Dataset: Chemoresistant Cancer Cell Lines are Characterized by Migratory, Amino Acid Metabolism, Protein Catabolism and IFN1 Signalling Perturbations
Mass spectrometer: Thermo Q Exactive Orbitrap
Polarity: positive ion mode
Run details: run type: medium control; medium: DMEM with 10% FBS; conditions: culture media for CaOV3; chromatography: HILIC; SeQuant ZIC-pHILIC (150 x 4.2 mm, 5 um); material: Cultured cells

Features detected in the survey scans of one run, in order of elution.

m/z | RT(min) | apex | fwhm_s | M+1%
429.301 | 3.17 | 1.6e6 | 9 | -
86.286 | 3.17 | 1.5e6 | 5 | -
88.504 | 3.17 | 1.4e6 | 9 | -
495.441 | 3.17 | 1.1e6 | 7 | -
495.340 | 3.18 | 3.3e6 | 11 | 45
244.191 | 3.18 | 3.1e6 | 31 | -
570.421 | 3.18 | 2.9e6 | 16 | 45
658.474 | 3.18 | 2.8e6 | 16 | 47
1055.732 | 3.18 | 1.9e6 | 19 | 89
942.705 | 3.18 | 1.8e6 | 15 | -
420.260 | 3.18 | 1.7e6 | 9 | -
539.368 | 3.18 | 1.6e6 | 13 | -
634.415 | 3.18 | 1.2e6 | 14 | -
460.294 | 3.18 | 1.1e6 | 12 | -
429.372 | 3.18 | 1.1e6 | 7 | -
712.379 | 3.20 | 4.0e6 | 23 | -
614.447 | 3.20 | 3.3e6 | 16 | 39
507.872 | 3.20 | 2.7e6 | 14 | -
526.396 | 3.20 | 2.5e6 | 18 | -
209.154 | 3.20 | 2.1e6 | 22 | -
503.321 | 3.20 | 1.6e6 | 9 | -
661.580 | 3.20 | 1.3e6 | 12 | -
92.058 | 3.20 | 1.1e6 | 25 | -
91.177 | 3.20 | 1.1e6 | 11 | -
540.411 | 3.20 | 8.1e5 | 10 | -
226.180 | 3.21 | 3.9e6 | 27 | -
928.619 | 3.21 | 3.1e6 | 12 | 59
702.499 | 3.21 | 2.5e6 | 15 | -
442.333 | 3.21 | 2.5e6 | 8 | -
486.360 | 3.21 | 2.3e6 | 6 | -
418.353 | 3.21 | 1.6e6 | 16 | -
928.273 | 3.21 | 1.6e6 | 12 | -
523.473 | 3.21 | 1.4e6 | 9 | -
88.504 | 3.21 | 1.4e6 | 9 | -
628.551 | 3.21 | 1.3e6 | 10 | -
86.286 | 3.21 | 1.2e6 | 12 | -
300.198 | 3.21 | 8.6e5 | 9 | -
93.396 | 3.21 | 7.7e5 | 7 | -
517.354 | 3.23 | 3.0e6 | 13 | -
473.829 | 3.23 | 2.8e6 | 13 | -
404.374 | 3.23 | 2.1e6 | 17 | -
840.342 | 3.23 | 2.0e6 | 18 | -
595.422 | 3.23 | 1.2e6 | 11 | -
546.365 | 3.23 | 1.1e6 | 7 | -
173.133 | 3.23 | 1.0e6 | 6 | -
867.577 | 3.24 | 4.0e6 | 7 | -
612.556 | 3.24 | 2.4e6 | 18 | -
1150.757 | 3.24 | 2.3e6 | 12 | -
755.415 | 3.24 | 2.1e6 | 12 | -
850.551 | 3.24 | 1.8e6 | 14 | -
432.368 | 3.24 | 1.5e6 | 18 | -
667.471 | 3.24 | 1.4e6 | 14 | -
404.236 | 3.24 | 1.2e6 | 15 | -
835.599 | 3.24 | 1.0e6 | 11 | -
579.535 | 3.26 | 2.7e6 | 39 | -
638.571 | 3.26 | 1.1e6 | 19 | -
366.373 | 3.27 | 3.2e6 | 29 | -
1084.631 | 3.27 | 2.9e6 | 14 | -
1086.631 | 3.27 | 2.1e6 | 12 | -
836.613 | 3.27 | 2.0e6 | 46 | -
623.445 | 3.27 | 1.6e6 | 16 | -
644.550 | 3.27 | 1.3e6 | 14 | -
488.396 | 3.27 | 1.2e6 | 15 | -
401.339 | 3.27 | 1.2e6 | 31 | -
587.398 | 3.29 | 2.8e6 | 17 | -
813.615 | 3.29 | 1.5e6 | 39 | -
466.176 | 3.30 | 2.6e6 | 20 | -
569.371 | 3.30 | 2.5e6 | 13 | -
281.248 | 3.30 | 1.0e6 | 12 | -
552.508 | 3.32 | 1.9e6 | 33 | -
407.336 | 3.32 | 1.8e6 | 18 | -
420.312 | 3.32 | 1.8e6 | 23 | -
1085.633 | 3.32 | 1.7e6 | 16 | -
759.570 | 3.32 | 1.3e6 | 14 | -
85.392 | 3.32 | 1.2e6 | 13 | -
482.369 | 3.33 | 2.9e6 | 22 | -
316.285 | 3.33 | 2.2e6 | 17 | -
132.330 | 3.33 | 8.0e5 | 8 | -
438.343 | 3.35 | 3.1e6 | 19 | -
415.342 | 3.35 | 2.7e6 | 21 | -
426.369 | 3.35 | 2.2e6 | 8 | -
697.653 | 3.35 | 2.1e6 | 24 | -
380.280 | 3.35 | 2.0e6 | 15 | -
350.290 | 3.35 | 1.8e6 | 19 | -
782.568 | 3.35 | 1.7e6 | 15 | -
374.299 | 3.35 | 1.6e6 | 27 | -
303.289 | 3.35 | 1.5e6 | 37 | -
1087.633 | 3.35 | 1.1e6 | 8 | -
85.101 | 3.35 | 6.8e5 | 10 | -
358.303 | 3.36 | 1.1e6 | 5 | -
91.066 | 3.36 | 1.0e6 | 15 | -
337.331 | 3.36 | 9.5e5 | 8 | -
378.265 | 3.38 | 4.0e6 | 17 | -
363.311 | 3.38 | 3.8e6 | 23 | -
374.326 | 3.38 | 3.7e6 | 24 | -
354.267 | 3.38 | 2.2e6 | 31 | -
345.185 | 3.38 | 1.6e6 | 27 | -
89.058 | 3.38 | 1.2e6 | 28 | -
289.273 | 3.38 | 1.1e6 | 25 | -
303.232 | 3.38 | 1.1e6 | 18 | -
378.349 | 3.39 | 3.0e6 | 29 | -
319.284 | 3.39 | 2.7e6 | 22 | -
394.314 | 3.39 | 2.7e6 | 24 | -
433.353 | 3.39 | 2.3e6 | 14 | -
784.583 | 3.39 | 2.0e6 | 28 | -
271.227 | 3.39 | 1.9e6 | 13 | -
85.393 | 3.39 | 1.5e6 | 20 | -
383.279 | 3.39 | 1.4e6 | 26 | -
331.265 | 3.39 | 1.1e6 | 14 | -
405.321 | 3.41 | 3.5e6 | 20 | -
356.372 | 3.41 | 2.0e6 | 39 | -
295.227 | 3.41 | 1.4e6 | 14 | -
319.227 | 3.41 | 1.3e6 | 23 | -
386.327 | 3.41 | 1.3e6 | 27 | -
730.594 | 3.41 | 1.0e6 | 13 | -
89.060 | 3.41 | 8.2e5 | 11 | -
354.337 | 3.42 | 2.7e6 | 26 | -
337.314 | 3.42 | 2.2e6 | 23 | -
352.321 | 3.42 | 2.1e6 | 17 | -
98.321 | 3.42 | 2.0e6 | 19 | -
359.164 | 3.42 | 1.9e6 | 15 | -
330.264 | 3.42 | 1.8e6 | 14 | -
1143.789 | 3.42 | 1.8e6 | 14 | -
751.513 | 3.42 | 1.8e6 | 13 | -
416.228 | 3.42 | 1.6e6 | 9 | -
790.623 | 3.42 | 9.5e5 | 12 | -
370.259 | 3.44 | 2.3e6 | 18 | -
306.300 | 3.44 | 2.3e6 | 25 | -
337.237 | 3.44 | 1.2e6 | 10 | -
701.558 | 3.45 | 3.6e6 | 24 | -
729.589 | 3.45 | 1.9e6 | 29 | -
1001.791 | 3.45 | 1.2e6 | 14 | -
396.273 | 3.45 | 1.1e6 | 8 | -
361.236 | 3.45 | 1.1e6 | 13 | -
658.482 | 3.45 | 1.1e6 | 7 | -
227.186 | 3.45 | 1.1e6 | 15 | -
402.312 | 3.45 | 1.0e6 | 11 | -
810.599 | 3.47 | 3.9e6 | 47 | -
362.290 | 3.47 | 2.3e6 | 23 | -
668.619 | 3.47 | 1.7e6 | 25 | -
675.543 | 3.47 | 1.4e6 | 22 | -
335.222 | 3.47 | 1.2e6 | 8 | -
404.337 | 3.47 | 1.2e6 | 16 | -
837.616 | 3.47 | 1.1e6 | 20 | -
144.994 | 3.47 | 1.1e6 | 9 | -
413.307 | 3.47 | 1.0e6 | 8 | -
113.096 | 3.47 | 8.3e5 | 9 | -
267.268 | 3.49 | 2.4e6 | 33 | -
785.652 | 3.49 | 1.6e6 | 34 | -
717.612 | 3.49 | 1.6e6 | 39 | -
267.123 | 3.49 | 1.5e6 | 28 | -
287.241 | 3.49 | 1.4e6 | 20 | -
308.280 | 3.49 | 1.4e6 | 26 | -
393.244 | 3.49 | 1.4e6 | 14 | -
811.669 | 3.49 | 1.3e6 | 41 | -
239.237 | 3.49 | 1.2e6 | 26 | -
321.316 | 3.49 | 1.2e6 | 25 | -
347.279 | 3.49 | 1.2e6 | 19 | -
96.168 | 3.49 | 7.1e5 | 11 | -
336.328 | 3.50 | 3.6e6 | 33 | -
812.613 | 3.50 | 3.3e6 | 42 | -
247.227 | 3.50 | 2.6e6 | 18 | -
121.065 | 3.50 | 1.7e6 | 17 | -
339.289 | 3.50 | 1.6e6 | 16 | -
280.163 | 3.50 | 1.6e6 | 30 | -
265.255 | 3.50 | 8.6e5 | 9 | -
375.310 | 3.52 | 3.2e6 | 30 | -
392.337 | 3.52 | 3.1e6 | 22 | -
454.294 | 3.52 | 2.5e6 | 18 | -
292.285 | 3.52 | 2.2e6 | 29 | -
811.601 | 3.52 | 2.0e6 | 49 | -
758.568 | 3.52 | 1.9e6 | 33 | -
702.560 | 3.52 | 1.8e6 | 29 | -
774.598 | 3.52 | 1.5e6 | 13 | -
146.987 | 3.52 | 1.3e6 | 17 | -
369.263 | 3.52 | 1.1e6 | 8 | -
698.605 | 3.52 | 1.0e6 | 25 | -
312.253 | 3.53 | 2.5e6 | 23 | -
734.649 | 3.53 | 2.2e6 | 29 | -
269.211 | 3.53 | 2.0e6 | 30 | -
742.469 | 3.53 | 1.5e6 | 29 | -
536.371 | 3.53 | 1.1e6 | 22 | -
353.191 | 3.53 | 6.7e5 | 5 | -
264.253 | 3.55 | 2.5e6 | 22 | -
310.311 | 3.55 | 2.5e6 | 36 | -
105.070 | 3.55 | 1.4e6 | 28 | -
334.311 | 3.55 | 1.1e6 | 31 | -
105.067 | 3.55 | 9.4e5 | 7 | -
284.222 | 3.56 | 2.5e6 | 23 | -
308.243 | 3.56 | 2.2e6 | 14 | -
275.258 | 3.56 | 2.0e6 | 23 | -
432.238 | 3.56 | 1.8e6 | 20 | -
428.278 | 3.56 | 1.6e6 | 9 | -
580.538 | 3.56 | 1.5e6 | 26 | -
329.269 | 3.56 | 1.2e6 | 17 | -
313.256 | 3.56 | 1.1e6 | 5 | -
191.086 | 3.56 | 1.0e6 | 8 | -
572.371 | 3.56 | 9.4e5 | 8 | -
265.180 | 3.56 | 9.3e5 | 16 | -
320.316 | 3.58 | 2.0e6 | 29 | -
640.587 | 3.58 | 1.1e6 | 16 | -
317.212 | 3.58 | 1.0e6 | 15 | -
421.317 | 3.59 | 3.8e6 | 19 | 36
367.084 | 3.59 | 2.1e6 | 6 | -
437.200 | 3.59 | 1.7e6 | 20 | -
291.217 | 3.59 | 1.6e6 | 19 | -
94.967 | 3.59 | 1.5e6 | 11 | -
447.342 | 3.59 | 9.8e5 | 8 | -
508.376 | 3.61 | 2.1e6 | 31 | -
570.355 | 3.61 | 2.0e6 | 29 | -
630.511 | 3.61 | 1.9e6 | 25 | 50
1075.501 | 3.61 | 1.7e6 | 9 | -
421.205 | 3.61 | 1.3e6 | 23 | -
522.396 | 3.61 | 1.1e6 | 7 | -
762.593 | 3.62 | 2.5e6 | 44 | -
550.387 | 3.62 | 2.2e6 | 16 | 52
91.782 | 3.62 | 1.7e6 | 9 | -
273.189 | 3.62 | 1.3e6 | 12 | -
291.194 | 3.62 | 1.1e6 | 29 | -
372.275 | 3.62 | 9.1e5 | 18 | -
276.217 | 3.62 | 8.4e5 | 7 | -
282.279 | 3.62 | 8.2e5 | 8 | -
731.605 | 3.64 | 3.3e6 | 26 | -
389.114 | 3.64 | 2.9e6 | 9 | -
447.310 | 3.64 | 2.3e6 | 17 | -
908.648 | 3.64 | 1.3e6 | 5 | -
1077.503 | 3.64 | 1.0e6 | 8 | -
689.576 | 3.64 | 9.2e5 | 6 | -
255.159 | 3.65 | 3.7e6 | 10 | -
517.331 | 3.65 | 2.3e6 | 10 | -
401.159 | 3.65 | 2.2e6 | 20 | -
331.250 | 3.65 | 1.4e6 | 15 | -
427.304 | 3.65 | 1.3e6 | 5 | -
538.387 | 3.65 | 1.3e6 | 28 | -
840.342 | 3.65 | 1.1e6 | 9 | -
571.360 | 3.65 | 1.1e6 | 14 | -
865.629 | 3.65 | 1.0e6 | 9 | -
418.187 | 3.65 | 9.0e5 | 5 | -
316.212 | 3.67 | 2.8e6 | 15 | -
403.175 | 3.67 | 2.1e6 | 24 | -
239.128 | 3.67 | 2.0e6 | 15 | -
397.259 | 3.67 | 1.8e6 | 27 | -
364.307 | 3.67 | 1.4e6 | 23 | -
144.967 | 3.67 | 1.3e6 | 6 | -
789.618 | 3.68 | 3.7e6 | 47 | -
283.118 | 3.68 | 2.2e6 | 19 | -
546.358 | 3.68 | 1.7e6 | 34 | -
735.571 | 3.68 | 1.5e6 | 55 | -
559.512 | 3.68 | 1.0e6 | 7 | -
209.190 | 3.68 | 9.4e5 | 19 | -
558.449 | 3.68 | 8.8e5 | 6 | -
191.179 | 3.68 | 7.9e5 | 7 | -
109.101 | 3.68 | 7.0e5 | 6 | -
436.196 | 3.70 | 3.7e6 | 21 | -
243.183 | 3.70 | 1.9e6 | 10 | -
679.569 | 3.70 | 1.8e6 | 19 | -
511.359 | 3.70 | 1.6e6 | 28 | -
719.562 | 3.70 | 1.3e6 | 13 | -
130.967 | 3.70 | 8.5e5 | 14 | -
697.539 | 3.71 | 2.2e6 | 33 | -
393.339 | 3.71 | 1.5e6 | 6 | -
163.075 | 3.71 | 1.3e6 | 17 | -
184.074 | 3.71 | 7.9e5 | 24 | -
272.222 | 3.71 | 6.9e5 | 8 | -
268.212 | 3.73 | 1.6e6 | 8 | -
696.437 | 3.73 | 1.6e6 | 24 | -
158.081 | 3.73 | 1.5e6 | 18 | -
842.339 | 3.73 | 1.1e6 | 5 | -
98.984 | 3.73 | 1.0e6 | 7 | -
788.675 | 3.73 | 9.5e5 | 8 | -
145.029 | 3.73 | 6.7e5 | 11 | -
506.362 | 3.74 | 1.3e6 | 27 | -
258.206 | 3.74 | 1.2e6 | 17 | -
402.163 | 3.74 | 7.8e5 | 5 | -
388.310 | 3.74 | 6.8e5 | 5 | -
145.002 | 3.76 | 1.4e6 | 16 | -
814.689 | 3.76 | 1.3e6 | 12 | -
335.222 | 3.76 | 1.0e6 | 9 | -
505.712 | 3.76 | 7.4e5 | 7 | -
480.345 | 3.77 | 3.1e6 | 26 | 38
214.180 | 3.77 | 2.3e6 | 16 | -
286.213 | 3.77 | 1.9e6 | 16 | -
657.545 | 3.77 | 1.5e6 | 38 | -
315.175 | 3.77 | 1.3e6 | 54 | -
219.174 | 3.77 | 1.3e6 | 44 | -
151.097 | 3.79 | 3.1e6 | 12 | -
544.340 | 3.79 | 1.7e6 | 28 | -
715.396 | 3.79 | 1.6e6 | 13 | -
651.541 | 3.79 | 1.6e6 | 17 | -
146.985 | 3.79 | 1.5e6 | 6 | -
144.962 | 3.79 | 1.3e6 | 8 | -
562.451 | 3.79 | 1.3e6 | 10 | -
590.480 | 3.79 | 8.1e5 | 5 | -
186.113 | 3.80 | 2.8e6 | 12 | -
372.223 | 3.80 | 1.5e6 | 15 | -
119.049 | 3.80 | 1.3e6 | 29 | -
460.275 | 3.80 | 1.2e6 | 12 | -
572.370 | 3.82 | 8.8e5 | 7 | -
508.340 | 3.83 | 1.7e6 | 24 | -
142.032 | 3.83 | 7.2e5 | 11 | -
251.185 | 3.85 | 3.4e6 | 16 | -
91.051 | 3.85 | 2.6e6 | 12 | -
189.069 | 3.85 | 2.2e6 | 9 | -
732.607 | 3.85 | 1.4e6 | 48 | -
797.544 | 3.85 | 1.2e6 | 9 | -
441.332 | 3.85 | 1.1e6 | 5 | -
242.175 | 3.85 | 9.6e5 | 11 | -
1019.701 | 3.85 | 8.4e5 | 12 | -
494.325 | 3.86 | 2.9e6 | 22 | -
669.205 | 3.86 | 1.7e6 | 7 | -
234.134 | 3.86 | 1.3e6 | 17 | -
510.391 | 3.86 | 1.0e6 | 21 | -
782.567 | 3.86 | 1.0e6 | 9 | -
813.684 | 3.88 | 3.6e6 | 66 | -
691.185 | 3.88 | 3.5e6 | 10 | 47
211.096 | 3.88 | 3.0e6 | 14 | -
335.065 | 3.88 | 3.0e6 | 11 | -
652.411 | 3.88 | 2.3e6 | 18 | -
328.197 | 3.88 | 2.1e6 | 11 | -
568.363 | 3.88 | 1.6e6 | 8 | -
790.622 | 3.88 | 1.2e6 | 16 | -
118.065 | 3.88 | 8.0e5 | 12 | -
787.667 | 3.89 | 1.9e6 | 41 | -
355.132 | 3.89 | 1.7e6 | 14 | -
373.062 | 3.89 | 1.4e6 | 15 | -
324.826 | 3.89 | 1.1e6 | 25 | -
200.165 | 3.89 | 9.2e5 | 12 | -
521.338 | 3.91 | 2.9e6 | 14 | -
727.397 | 3.91 | 2.6e6 | 8 | 41
371.327 | 3.91 | 1.8e6 | 24 | -
468.309 | 3.91 | 1.4e6 | 19 | -
1048.706 | 3.91 | 1.2e6 | 12 | -
163.133 | 3.91 | 1.2e6 | 11 | -
345.185 | 3.91 | 1.0e6 | 6 | -
229.143 | 3.91 | 7.8e5 | 8 | -
338.217 | 3.91 | 7.8e5 | 11 | -
483.364 | 3.91 | 7.5e5 | 12 | -
741.637 | 3.92 | 3.8e6 | 15 | -
284.170 | 3.92 | 2.6e6 | 11 | -
149.060 | 3.92 | 2.4e6 | 13 | -
495.329 | 3.92 | 1.1e6 | 11 | -
322.828 | 3.92 | 8.3e5 | 16 | -
552.337 | 3.92 | 7.9e5 | 8 | -
306.191 | 3.94 | 1.7e6 | 14 | -
888.631 | 3.95 | 2.8e6 | 18 | -
230.094 | 3.95 | 1.4e6 | 12 | -
814.688 | 3.95 | 1.3e6 | 38 | -
499.349 | 3.95 | 1.2e6 | 4 | -
290.269 | 3.95 | 1.2e6 | 23 | -
749.379 | 3.95 | 1.1e6 | 22 | -
338.363 | 3.95 | 9.1e5 | 6 | -
235.926 | 3.95 | 8.5e5 | 14 | -
251.103 | 3.95 | 7.8e5 | 39 | -
482.324 | 3.97 | 2.0e6 | 29 | -
914.647 | 3.97 | 1.2e6 | 10 | -
322.867 | 3.97 | 7.5e5 | 14 | -
916.662 | 3.98 | 2.3e6 | 15 | 57
776.624 | 3.98 | 1.7e6 | 14 | -
749.591 | 3.98 | 1.4e6 | 14 | -
450.322 | 3.98 | 1.4e6 | 20 | -
467.348 | 3.98 | 9.6e5 | 14 | -
292.285 | 3.98 | 8.3e5 | 8 | -
324.203 | 3.98 | 7.9e5 | 12 | -
490.343 | 3.98 | 6.8e5 | 6 | -
375.289 | 4.00 | 3.3e6 | 16 | -
802.619 | 4.00 | 3.1e6 | 14 | 59
889.634 | 4.00 | 1.9e6 | 14 | -
216.196 | 4.00 | 1.9e6 | 14 | -
712.585 | 4.00 | 1.8e6 | 54 | -
786.660 | 4.00 | 7.9e5 | 16 | -
353.190 | 4.00 | 7.7e5 | 25 | -
87.288 | 4.00 | 7.3e5 | 6 | -
261.090 | 4.00 | 7.2e5 | 5 | -
225.149 | 4.00 | 6.6e5 | 14 | -
239.175 | 4.01 | 9.4e5 | 19 | -
369.352 | 4.01 | 6.9e5 | 8 | -
145.005 | 4.03 | 1.4e6 | 5 | -
807.572 | 4.03 | 1.0e6 | 14 | -
1052.868 | 4.03 | 9.5e5 | 29 | -
85.404 | 4.03 | 7.2e5 | 13 | -
612.556 | 4.03 | 6.8e5 | 26 | -
748.588 | 4.04 | 3.1e6 | 19 | -
240.144 | 4.04 | 1.5e6 | 9 | -
223.118 | 4.04 | 1.5e6 | 9 | -
747.594 | 4.04 | 1.4e6 | 34 | -
434.286 | 4.04 | 9.6e5 | 8 | -
209.154 | 4.04 | 9.3e5 | 14 | -
144.962 | 4.06 | 2.0e6 | 6 | -
773.588 | 4.06 | 2.0e6 | 16 | 71
415.284 | 4.06 | 1.6e6 | 18 | -
585.489 | 4.06 | 1.6e6 | 11 | -
563.406 | 4.06 | 1.1e6 | 15 | -
701.419 | 4.06 | 9.6e5 | 9 | -
198.185 | 4.06 | 7.7e5 | 8 | -
266.173 | 4.06 | 6.6e5 | 7 | -
345.185 | 4.07 | 8.2e5 | 6 | -
360.201 | 4.09 | 1.4e6 | 12 | -
376.293 | 4.09 | 8.6e5 | 13 | -
587.489 | 4.10 | 1.9e6 | 12 | -
453.845 | 4.10 | 1.3e6 | 33 | -
